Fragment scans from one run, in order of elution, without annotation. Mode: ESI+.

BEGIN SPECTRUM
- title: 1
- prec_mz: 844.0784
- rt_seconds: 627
质荷比,相对强度 (%)
87.0466,22
117.0956,2
145.0898,3
157.1250,2
200.1278,6
203.1348,9
204.1395,2
229.1482,4
258.1678,2
261.1757,4
319.2188,3
417.2588,2
533.3417,2
707.4642,2
820.5850,2
822.5865,2
840.9215,2
841.1040,4
841.2547,3
841.5941,6
842.0978,4
844.0778,100
END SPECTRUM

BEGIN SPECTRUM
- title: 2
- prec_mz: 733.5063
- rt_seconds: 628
质荷比,相对强度 (%)
99.0817,4
157.1267,14
158.9668,5
215.1708,3
226.9568,17
362.9409,3
371.2445,4
429.2944,5
710.4985,6
711.0047,5
733.5070,100
END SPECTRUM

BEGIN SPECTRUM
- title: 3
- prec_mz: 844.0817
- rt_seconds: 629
质荷比,相对强度 (%)
81.0337,2
87.0459,22
99.0841,2
117.0943,2
145.0907,3
200.1270,5
203.1330,10
229.1501,2
261.1763,5
319.2193,2
341.2020,2
359.2145,2
417.2568,3
475.3039,2
591.3824,2
649.4312,2
765.5241,2
841.1013,4
841.2680,2
841.5961,5
842.1021,2
844.0792,100
END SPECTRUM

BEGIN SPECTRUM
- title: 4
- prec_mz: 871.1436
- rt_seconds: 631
质荷比,相对强度 (%)
87.0465,42
99.0819,39
117.0928,100
157.1072,70
175.1390,54
186.1306,50
215.1523,30
226.9567,55
233.1824,48
313.2039,30
389.2614,47
447.3018,91
448.3041,31
505.3470,65
506.3465,32
563.3890,39
621.4341,74
622.4313,31
679.4742,42
680.4757,41
737.5189,40
853.6078,30
END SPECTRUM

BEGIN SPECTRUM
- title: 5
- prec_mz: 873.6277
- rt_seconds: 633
质荷比,相对强度 (%)
117.0943,8
157.1083,4
175.1355,3
186.1267,5
226.9559,5
233.1790,3
309.2895,4
389.2599,7
447.3081,5
448.3040,3
505.3429,6
506.3510,3
563.3923,9
621.4348,9
622.4354,3
679.4719,8
680.4854,3
737.5257,5
738.5285,4
795.5663,5
843.5739,6
873.6229,100
END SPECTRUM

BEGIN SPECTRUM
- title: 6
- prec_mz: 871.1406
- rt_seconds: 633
质荷比,相对强度 (%)
115.0782,38
117.0948,53
157.1264,34
175.1383,77
186.1303,54
215.1519,27
226.9578,55
233.1820,65
244.1740,30
291.2240,27
313.2045,45
389.2612,72
447.3015,39
505.3440,100
563.3910,50
621.4329,84
622.4371,38
679.4789,63
737.5248,47
786.0225,31
795.5634,28
853.6103,31
END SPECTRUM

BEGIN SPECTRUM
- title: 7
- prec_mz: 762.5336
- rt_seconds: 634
质荷比,相对强度 (%)
81.0344,2
99.0827,5
115.0780,3
157.1270,17
158.1300,2
158.9684,4
177.1244,8
206.1468,3
215.1679,2
216.9294,5
226.9579,13
352.9055,2
371.2470,2
420.8951,3
727.4859,3
739.5311,2
744.1719,3
744.5151,2
759.8672,3
762.5299,100
END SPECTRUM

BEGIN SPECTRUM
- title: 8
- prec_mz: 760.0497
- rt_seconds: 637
质荷比,相对强度 (%)
99.0837,14
115.0817,7
117.0954,8
157.1248,45
158.9700,7
177.1237,8
206.1454,7
215.1698,11
216.9265,15
218.9281,8
226.9576,34
233.1783,9
756.5073,63
757.0109,100
757.5192,39
758.0168,18
END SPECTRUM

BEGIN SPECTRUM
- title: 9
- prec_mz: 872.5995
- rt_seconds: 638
质荷比,相对强度 (%)
87.0464,29
88.0488,2
99.0839,1
115.0783,2
117.0917,2
145.0898,4
157.1269,3
175.1383,3
200.1270,7
203.1326,13
226.9592,4
229.1482,4
261.1724,6
262.1813,2
319.2187,2
341.2015,2
417.2539,3
591.3842,2
849.5872,2
870.1219,6
870.6281,5
872.5974,100
END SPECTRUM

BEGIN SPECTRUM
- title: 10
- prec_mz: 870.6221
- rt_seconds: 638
质荷比,相对强度 (%)
87.0459,100
117.0928,12
145.0895,14
157.1235,7
175.1374,12
200.1266,31
203.1328,59
204.1359,12
226.9579,18
229.1468,10
233.1815,13
255.1608,7
258.1721,12
261.1768,27
309.2819,8
319.2186,13
341.2010,8
417.2517,10
533.3480,9
707.4698,9
765.5226,7
870.6246,17
END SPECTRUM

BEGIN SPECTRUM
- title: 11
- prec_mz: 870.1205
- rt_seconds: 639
质荷比,相对强度 (%)
81.0331,8
87.0459,100
88.0489,14
99.0832,8
115.0795,8
117.0949,16
145.0901,13
175.1374,19
200.1248,19
203.1323,55
226.9561,20
229.1476,10
233.1819,15
258.1656,6
261.1766,26
309.2880,6
319.2159,11
320.2225,6
341.1976,12
399.2423,7
417.2556,10
870.1160,22
END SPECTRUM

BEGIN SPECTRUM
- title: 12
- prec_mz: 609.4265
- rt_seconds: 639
质荷比,相对强度 (%)
87.0454,7
117.0930,4
200.9548,5
282.2909,4
282.3207,8
299.3115,4
310.3163,5
320.8838,4
331.2153,3
350.2274,3
362.8336,3
371.2451,3
380.2538,3
409.2748,4
447.3066,4
467.8181,3
609.4251,100
END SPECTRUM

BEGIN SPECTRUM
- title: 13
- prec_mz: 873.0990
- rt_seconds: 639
质荷比,相对强度 (%)
81.0335,2
87.0464,21
117.0938,2
145.0901,4
200.1272,6
203.1319,11
204.1354,3
226.9545,4
229.1444,3
258.1700,2
261.1774,6
319.2147,2
341.2032,4
399.2444,2
417.2543,2
475.2946,2
649.4218,2
707.4720,2
870.1110,3
870.6310,6
871.1255,4
873.0994,100
END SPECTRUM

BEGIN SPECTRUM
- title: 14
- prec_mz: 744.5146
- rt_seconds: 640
质荷比,相对强度 (%)
81.0319,5
87.0451,33
117.0928,7
145.0893,8
157.1266,6
175.1373,4
200.1259,11
203.1331,11
229.1451,4
258.1727,7
261.1776,7
394.7533,5
417.2574,12
481.3136,4
505.3471,5
591.3903,5
626.9317,4
729.1843,5
741.5259,5
742.0043,6
742.5143,9
744.5118,100
END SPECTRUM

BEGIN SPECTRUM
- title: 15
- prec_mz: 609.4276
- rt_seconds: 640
质荷比,相对强度 (%)
87.0449,4
90.9804,3
117.0916,4
158.9684,4
175.1363,4
226.9547,4
282.2889,5
282.3234,5
310.3156,6
331.2152,3
371.2417,3
380.2563,4
389.2625,6
409.2753,6
438.7973,3
447.2999,5
467.3200,3
496.3351,3
505.3469,8
563.3845,3
565.5786,4
609.4255,100
END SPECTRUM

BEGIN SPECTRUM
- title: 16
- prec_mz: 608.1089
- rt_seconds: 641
质荷比,相对强度 (%)
87.0464,32
117.0925,42
157.1059,28
175.0413,28
175.1350,42
200.9588,65
216.9266,34
233.1810,28
282.2840,53
282.3303,29
310.3182,51
380.2571,29
389.2621,52
409.2821,40
438.2943,40
447.3049,100
467.3198,29
505.3386,44
525.3593,36
563.3911,42
605.3483,35
605.4249,80
END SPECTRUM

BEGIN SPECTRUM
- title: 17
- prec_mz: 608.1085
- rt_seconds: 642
质荷比,相对强度 (%)
87.0463,72
90.9797,40
115.0806,27
117.0940,65
158.9673,40
175.1371,28
200.9569,64
226.9580,36
233.1833,32
282.3215,30
310.3189,64
351.2386,28
380.2527,53
389.2538,83
409.2768,33
438.2950,39
447.3000,100
448.3127,29
505.3435,59
563.3889,63
605.4124,58
606.4106,33
END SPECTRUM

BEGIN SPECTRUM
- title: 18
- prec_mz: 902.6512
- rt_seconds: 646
质荷比,相对强度 (%)
87.0462,10
117.0940,8
157.1057,6
175.1367,5
186.1283,7
215.1504,4
226.9542,10
244.1698,4
309.2866,9
389.2642,6
447.3063,6
505.3461,7
563.3873,10
621.4324,6
679.4725,8
737.5244,8
795.5625,5
853.6015,4
899.6365,6
899.9938,7
900.3143,6
902.6412,100
END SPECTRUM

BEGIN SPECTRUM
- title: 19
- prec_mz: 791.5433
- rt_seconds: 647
质荷比,相对强度 (%)
81.0339,3
87.0465,3
90.9786,6
99.0820,8
157.1266,18
158.9677,3
177.1226,3
206.1436,4
215.1678,4
216.9271,6
218.9258,2
226.9575,14
371.2487,5
429.2897,3
769.0460,3
769.5453,3
788.1992,3
788.5566,2
789.0218,3
789.5735,3
791.5511,100
END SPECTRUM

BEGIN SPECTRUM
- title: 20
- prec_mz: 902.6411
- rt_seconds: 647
质荷比,相对强度 (%)
87.0457,11
99.0834,4
157.1271,4
175.1366,4
200.1256,7
203.1324,8
226.9581,6
309.2847,10
389.2621,5
447.3019,7
505.3499,5
563.3860,6
621.4320,6
679.4703,4
680.4792,4
795.5614,5
853.6127,4
899.9758,5
900.1410,4
900.3093,8
900.6512,5
902.6353,100
END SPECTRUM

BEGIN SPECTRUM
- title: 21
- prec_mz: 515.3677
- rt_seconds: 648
质荷比,相对强度 (%)
90.9797,13
107.9704,13
158.9668,8
175.0381,7
226.9595,5
513.3614,8
515.3641,100
END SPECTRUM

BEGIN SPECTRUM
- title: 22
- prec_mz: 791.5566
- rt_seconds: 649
质荷比,相对强度 (%)
99.0835,9
157.1267,12
158.9680,4
177.1210,3
215.1661,5
216.9265,10
226.9574,15
264.1822,3
371.2467,3
756.5116,4
789.0656,6
789.5718,5
791.5500,100
END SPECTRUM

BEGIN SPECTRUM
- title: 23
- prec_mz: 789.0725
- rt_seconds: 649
质荷比,相对强度 (%)
87.0453,12
90.9762,9
117.0916,10
157.1251,34
216.9258,19
226.9574,50
352.9019,8
371.2482,8
487.3273,8
744.8582,9
785.5334,77
786.0322,100
786.5326,61
787.0406,19
787.5484,9
END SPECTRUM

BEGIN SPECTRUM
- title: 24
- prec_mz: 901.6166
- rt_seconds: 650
质荷比,相对强度 (%)
81.0337,5
87.0461,23
117.0926,2
145.0915,3
175.1387,4
200.1249,5
203.1323,11
204.1343,2
226.9560,4
229.1472,2
258.1670,2
261.1724,4
309.2858,6
319.2239,3
417.2580,2
533.3417,3
679.4695,2
879.1076,2
899.1374,7
899.6445,9
899.9739,4
901.6177,100
END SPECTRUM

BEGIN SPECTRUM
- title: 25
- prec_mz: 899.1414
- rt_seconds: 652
质荷比,相对强度 (%)
87.0459,100
99.0814,6
117.0946,21
145.0892,21
157.1243,7
158.9673,5
200.1264,14
203.1335,33
216.9258,6
226.9552,21
233.1768,6
261.1734,14
309.2844,36
319.2205,8
341.1966,6
352.8955,6
417.2573,7
591.3862,6
896.6628,6
897.3072,10
897.6309,6
899.1346,17
END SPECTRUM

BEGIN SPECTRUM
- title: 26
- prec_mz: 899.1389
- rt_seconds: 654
质荷比,相对强度 (%)
87.0461,100
99.0835,9
145.0882,8
175.1386,9
200.1256,37
203.1326,37
216.9304,10
226.9548,21
229.1465,16
261.1755,15
265.2584,11
283.2694,9
287.1913,8
309.2858,71
319.2198,11
352.9042,10
420.8788,8
475.2946,9
591.3822,10
649.4299,8
897.3074,17
899.1293,14
END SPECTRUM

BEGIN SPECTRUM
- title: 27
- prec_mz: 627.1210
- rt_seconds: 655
质荷比,相对强度 (%)
87.0442,16
90.9772,29
117.0937,33
158.9679,71
175.1371,24
186.1282,25
216.9263,64
226.9569,100
233.1812,19
380.2549,19
389.2582,33
409.2699,28
438.3008,23
447.3015,43
467.3109,18
496.3395,18
505.3442,29
506.3476,19
525.3599,21
563.3839,24
621.4318,57
624.0405,26
END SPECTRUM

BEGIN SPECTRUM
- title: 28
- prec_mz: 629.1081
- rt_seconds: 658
质荷比,相对强度 (%)
117.0935,4
158.9676,3
175.1372,3
186.1276,3
218.9250,3
226.9567,4
331.2169,2
351.2301,3
371.2482,3
380.2525,4
389.2541,6
409.2732,4
438.2950,5
447.3042,10
448.3050,2
467.3174,4
496.3357,3
505.3481,5
563.3842,5
564.3885,3
621.4246,5
629.1089,100
END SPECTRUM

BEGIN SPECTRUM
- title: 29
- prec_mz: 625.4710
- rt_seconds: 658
质荷比,相对强度 (%)
90.9784,4
117.0930,8
158.9678,10
175.1361,7
216.9268,13
226.9547,10
351.2302,5
380.2537,4
389.2589,10
409.2755,7
438.2946,7
447.3011,9
467.3133,6
496.3325,5
505.3435,9
525.3628,4
540.0137,12
563.3856,8
621.4260,12
622.0400,100
622.4380,5
623.0446,23
END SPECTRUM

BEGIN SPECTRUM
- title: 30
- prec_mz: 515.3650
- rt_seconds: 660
质荷比,相对强度 (%)
90.9790,12
158.9684,18
175.9610,6
184.8919,6
226.9543,12
243.9454,7
513.4339,4
515.3651,100
END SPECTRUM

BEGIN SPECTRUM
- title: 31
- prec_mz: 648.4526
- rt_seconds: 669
质荷比,相对强度 (%)
117.0942,4
158.9671,4
175.1358,6
186.1287,3
216.9253,3
226.9538,9
371.2459,3
380.2538,3
389.2578,5
409.2771,6
438.2976,3
447.3022,10
467.3215,5
487.3352,3
505.3349,3
563.3848,4
621.4336,5
628.7717,3
629.1074,3
646.4371,11
646.9412,5
648.4531,100
END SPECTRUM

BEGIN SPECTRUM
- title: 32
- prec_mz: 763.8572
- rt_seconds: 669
质荷比,相对强度 (%)
87.0451,27
90.9809,4
117.0952,7
157.1246,4
158.9680,10
200.1258,10
203.1322,13
216.9277,7
226.9572,34
229.1465,5
261.1778,8
294.9432,4
341.2026,5
352.8998,5
356.2264,4
417.2500,4
423.2689,5
533.3346,5
707.4678,5
727.9704,5
748.1805,4
763.8555,100
END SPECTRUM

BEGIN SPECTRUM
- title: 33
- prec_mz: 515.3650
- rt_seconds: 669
质荷比,相对强度 (%)
90.9774,8
158.9664,16
184.8949,7
226.9554,10
469.3232,4
515.3644,100
END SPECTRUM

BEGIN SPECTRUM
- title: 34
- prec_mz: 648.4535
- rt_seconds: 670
质荷比,相对强度 (%)
117.0940,6
158.9694,4
175.1374,3
216.9245,3
226.9556,3
313.2076,3
351.7323,3
371.2436,2
380.2501,5
380.7565,3
389.2547,5
409.7775,3
438.2983,3
447.2973,5
467.3146,5
505.3383,4
563.3842,4
621.4250,5
645.5123,3
646.4346,10
646.9352,5
648.4525,100
END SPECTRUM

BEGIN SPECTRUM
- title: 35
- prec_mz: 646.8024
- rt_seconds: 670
质荷比,相对强度 (%)
87.0461,33
117.0937,79
158.9687,75
175.1375,34
216.9295,35
226.9522,47
351.2299,48
371.2472,51
380.2546,37
389.2524,83
409.2736,59
438.2935,69
447.2990,100
448.3038,35
467.8173,42
496.3453,54
505.3492,60
554.3832,47
563.3858,56
564.3939,37
621.4321,46
623.4296,36
END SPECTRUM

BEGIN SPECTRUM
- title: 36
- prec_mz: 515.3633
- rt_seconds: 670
质荷比,相对强度 (%)
90.9780,19
107.9688,5
158.9672,16
175.0344,7
226.9558,17
469.3204,9
513.4171,5
515.3619,100
END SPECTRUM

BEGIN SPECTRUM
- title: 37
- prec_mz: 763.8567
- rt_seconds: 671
质荷比,相对强度 (%)
87.0447,34
99.0823,5
117.0938,5
145.0898,5
158.9667,10
200.1262,10
203.1327,14
216.9271,10
226.9564,41
229.1474,8
261.1749,5
341.1978,5
352.9061,9
417.2470,5
420.8885,6
423.2734,5
588.3881,4
727.4946,4
748.1832,4
748.5234,5
749.1820,5
763.8583,100
END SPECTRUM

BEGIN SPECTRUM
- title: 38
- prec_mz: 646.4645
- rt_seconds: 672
质荷比,相对强度 (%)
90.9786,35
117.0932,56
157.1274,35
175.1368,40
186.1264,42
313.2021,32
331.2175,49
351.2297,35
371.2471,44
380.2547,69
389.2564,81
409.2741,80
409.7808,43
438.2918,61
447.3028,100
467.3168,45
467.8185,35
505.3404,64
506.3469,40
525.3551,39
563.3832,54
621.4300,80
END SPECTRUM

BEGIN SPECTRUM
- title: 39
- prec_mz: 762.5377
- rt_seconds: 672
质荷比,相对强度 (%)
81.0334,21
87.0451,73
90.9781,18
99.0808,21
117.0946,36
157.1244,22
158.9687,23
175.1366,29
200.1267,45
203.1346,29
216.9268,62
218.9274,18
226.9565,100
229.1461,27
287.1891,20
352.9048,22
452.2921,23
475.2946,20
539.3656,20
591.3798,21
748.8483,24
762.5295,43
END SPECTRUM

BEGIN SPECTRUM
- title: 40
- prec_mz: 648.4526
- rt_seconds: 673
质荷比,相对强度 (%)
87.0460,3
117.0937,5
175.1352,3
226.9564,3
351.2269,3
371.2420,2
380.2509,3
389.2567,4
409.2734,4
438.3008,6
447.2993,5
467.3216,3
467.8179,3
496.3436,3
505.3403,5
525.3616,3
563.3841,5
621.4279,5
622.4321,2
646.4368,5
646.9423,2
648.4535,100
END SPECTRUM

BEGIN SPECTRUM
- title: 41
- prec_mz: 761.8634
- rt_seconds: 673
质荷比,相对强度 (%)
87.0460,88
90.9761,13
200.1247,21
203.1275,18
216.9283,32
218.9279,18
226.9566,100
229.1514,16
319.2176,14
341.1989,12
352.9043,19
362.9294,19
385.7477,14
417.2565,13
420.8941,14
423.7697,12
475.2913,21
648.1228,13
748.1847,26
748.5051,20
759.2308,12
759.5069,14
END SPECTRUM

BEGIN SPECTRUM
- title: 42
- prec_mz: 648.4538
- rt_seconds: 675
质荷比,相对强度 (%)
117.0931,3
186.1276,3
226.9556,2
233.1790,2
313.2025,2
331.2105,2
371.2470,2
380.2538,5
389.2567,4
409.2760,3
438.2979,5
438.7955,2
447.2977,6
448.3044,2
467.3135,3
505.3435,6
525.3615,3
554.3853,2
563.3845,5
621.4285,5
646.4372,4
648.4521,100
END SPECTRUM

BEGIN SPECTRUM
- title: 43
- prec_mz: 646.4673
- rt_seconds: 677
质荷比,相对强度 (%)
117.0926,82
157.1063,30
158.9665,31
175.1370,45
186.1259,41
226.9544,31
351.2346,29
380.2532,49
389.2590,100
390.2632,29
409.2740,75
429.2890,27
438.2969,77
438.7975,28
447.2995,85
448.3018,26
467.3169,34
505.3462,56
506.3383,28
563.3870,60
621.4281,91
622.4294,29
END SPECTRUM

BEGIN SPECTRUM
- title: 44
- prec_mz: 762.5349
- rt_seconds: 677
质荷比,相对强度 (%)
87.0446,48
90.9778,15
117.0933,22
158.9668,43
175.1363,18
203.1334,35
216.9280,42
218.9262,33
226.9543,100
229.1488,15
233.1816,12
352.9003,24
420.8914,14
475.3038,17
525.3567,12
727.9939,22
728.4869,17
748.1746,14
759.4738,11
760.5230,13
762.5269,39
END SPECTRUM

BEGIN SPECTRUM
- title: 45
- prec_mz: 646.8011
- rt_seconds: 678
质荷比,相对强度 (%)
87.0438,26
117.0927,42
175.1374,30
226.9555,25
233.1779,26
313.2040,54
331.2164,41
351.2303,33
380.2519,33
380.7525,33
389.2581,85
409.2748,48
409.7766,27
438.2934,68
447.3032,100
467.3174,45
496.3368,33
505.3404,79
525.3648,28
563.3856,73
564.3958,29
621.4268,58
END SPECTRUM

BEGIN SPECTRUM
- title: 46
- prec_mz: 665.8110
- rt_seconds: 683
质荷比,相对强度 (%)
87.0453,16
90.9781,12
117.0912,7
158.9668,47
175.1334,7
203.1309,10
226.9546,100
233.1756,10
294.9465,7
313.2079,16
447.3003,9
467.3081,9
621.4231,8
648.1100,15
648.4562,10
651.7779,8
663.4760,13
END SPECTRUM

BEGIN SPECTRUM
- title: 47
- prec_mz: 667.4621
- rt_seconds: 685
质荷比,相对强度 (%)
87.0437,7
90.9780,10
158.9660,21
203.1352,6
226.9562,43
371.2579,3
389.2576,5
409.2760,7
447.3011,6
496.3340,4
505.3400,6
621.4311,5
648.1192,13
648.4453,12
648.7821,3
651.4391,3
667.4615,100
END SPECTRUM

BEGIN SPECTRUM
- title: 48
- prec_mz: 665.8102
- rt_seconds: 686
质荷比,相对强度 (%)
87.0453,49
90.9771,19
117.0949,13
158.9661,57
175.1385,11
226.9565,100
233.1812,11
313.2001,15
371.2443,13
438.2935,19
438.7904,12
447.2980,22
467.3129,11
467.8221,15
496.3400,16
496.8445,9
505.3413,18
563.3824,16
621.4289,14
622.4310,12
652.1099,11
663.4374,12
END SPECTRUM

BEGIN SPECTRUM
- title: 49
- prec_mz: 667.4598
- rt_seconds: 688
质荷比,相对强度 (%)
87.0465,7
90.9775,3
117.0927,6
158.9661,6
175.1347,3
186.1241,2
203.1300,2
226.9547,15
313.2006,2
331.2155,2
380.2559,3
389.2577,4
409.2711,4
438.2978,3
447.3009,5
467.3131,4
496.3368,3
505.3360,5
563.3860,4
621.4267,3
649.4206,2
667.4611,100
END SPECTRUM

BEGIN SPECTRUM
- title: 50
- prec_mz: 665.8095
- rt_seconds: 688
质荷比,相对强度 (%)
87.0457,52
90.9780,23
117.0909,28
158.9657,36
175.1357,36
203.1319,15
226.9546,100
371.2474,14
380.2546,17
389.2538,27
409.2674,20
409.7759,16
438.2928,25
438.7983,13
447.3003,31
496.3391,13
505.3482,32
525.3663,20
554.8805,13
563.3842,26
621.4249,25
651.4550,13
END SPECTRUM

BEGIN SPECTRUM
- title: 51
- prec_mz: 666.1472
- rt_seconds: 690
质荷比,相对强度 (%)
87.0455,46
90.9774,16
117.0953,15
158.9668,35
175.1365,11
200.1243,12
226.9553,100
233.1780,12
380.2471,14
389.2568,28
409.2731,28
438.2948,20
447.2986,33
467.8187,14
487.3286,12
496.3368,22
496.8417,16
505.3433,21
525.3572,11
563.3805,14
603.4150,11
621.4253,24
END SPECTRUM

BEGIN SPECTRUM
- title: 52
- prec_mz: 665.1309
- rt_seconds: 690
质荷比,相对强度 (%)
87.0457,42
90.9781,18
117.0918,35
157.1071,25
158.9677,49
175.1353,20
203.1348,17
226.9557,100
233.1791,17
313.2009,22
371.2440,19
380.2542,30
389.2582,46
409.2719,29
438.2935,37
447.2992,50
496.3406,46
505.3388,36
525.3669,19
525.8564,25
563.3802,34
621.4275,40
END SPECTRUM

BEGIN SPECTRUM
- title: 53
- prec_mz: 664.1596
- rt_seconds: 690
质荷比,相对强度 (%)
87.0462,88
115.0774,33
117.0927,42
158.9673,32
175.1354,43
203.1334,29
226.9557,100
313.2062,26
351.2270,28
380.2574,29
389.2560,70
409.2761,69
409.7794,29
438.2970,75
438.7969,44
447.2926,50
467.3156,62
496.3223,43
505.3430,72
554.3881,33
563.3843,49
621.4243,54
END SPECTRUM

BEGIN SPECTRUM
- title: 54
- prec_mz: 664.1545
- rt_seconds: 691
质荷比,相对强度 (%)
87.0458,71
117.0927,39
157.1053,22
158.9660,42
175.1351,24
186.1282,22
226.9544,100
313.2055,24
371.2462,23
389.2566,51
409.2711,51
409.7671,27
438.2928,44
447.2970,54
467.3178,46
496.3356,40
496.8354,24
505.3394,41
506.3507,22
525.3629,28
563.3808,43
621.4272,54
END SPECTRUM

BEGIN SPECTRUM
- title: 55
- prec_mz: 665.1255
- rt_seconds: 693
质荷比,相对强度 (%)
81.0312,22
87.0462,41
117.0933,45
157.1068,26
158.9655,46
175.1356,35
226.9547,100
351.2310,48
371.2479,28
380.2503,36
389.2547,61
409.2718,59
409.7753,35
438.2980,41
438.7962,22
447.2995,82
467.3149,51
496.3358,36
505.3412,48
554.3819,24
563.3832,56
621.4251,60
END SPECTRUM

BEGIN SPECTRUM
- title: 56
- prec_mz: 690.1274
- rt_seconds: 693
质荷比,相对强度 (%)
90.9779,5
158.9648,10
216.9273,21
218.9215,5
226.9552,39
666.7725,9
667.1083,14
667.4629,86
667.7996,100
667.8656,7
668.1331,77
668.4717,29
668.7989,13
686.4090,5
686.4572,18
686.8021,9
687.1252,5
687.4499,10
688.4679,5
END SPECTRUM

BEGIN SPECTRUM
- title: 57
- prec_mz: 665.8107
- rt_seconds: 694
质荷比,相对强度 (%)
87.0456,37
117.0938,38
158.9679,57
175.1356,67
226.9555,100
233.1777,34
313.2004,32
351.2340,33
371.2477,38
380.2519,59
389.2580,69
409.2719,68
409.7746,38
438.2923,69
447.2964,72
467.3157,57
467.8139,32
505.3431,66
525.3567,36
525.8571,33
563.3841,62
621.4252,51
END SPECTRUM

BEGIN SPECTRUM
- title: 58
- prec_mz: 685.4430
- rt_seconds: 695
质荷比,相对强度 (%)
87.0456,3
117.0963,3
158.9650,6
226.9547,13
497.2806,4
552.3614,3
553.3338,4
666.7755,3
667.4609,13
667.8000,16
668.1318,7
682.4659,4
683.4449,8
685.4440,100
END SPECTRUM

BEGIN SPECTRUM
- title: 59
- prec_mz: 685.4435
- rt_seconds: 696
质荷比,相对强度 (%)
87.0458,5
90.9795,5
158.9667,4
200.9513,3
226.9567,8
667.1168,3
667.4650,14
667.7965,9
668.1358,5
682.4564,2
683.4516,3
685.4437,100
END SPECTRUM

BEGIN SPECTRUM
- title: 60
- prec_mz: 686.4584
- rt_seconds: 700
质荷比,相对强度 (%)
87.0453,8
133.0895,4
158.9656,7
175.1322,3
200.1220,5
203.1293,6
218.9235,3
226.9543,13
261.1736,4
394.7507,5
667.1240,4
667.4580,20
667.7960,39
668.1288,21
668.4683,5
671.1304,7
671.4543,4
683.4570,7
686.4636,100
END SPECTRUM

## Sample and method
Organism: Mus musculus
MS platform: maXis
Preparation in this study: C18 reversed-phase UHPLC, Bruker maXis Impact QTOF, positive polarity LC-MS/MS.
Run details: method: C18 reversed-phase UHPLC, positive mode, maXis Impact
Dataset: SEED - Role of type I and type II natural killer T (NKT) cells in NASH (Non-alcoholic steatohepatitis)
Accession: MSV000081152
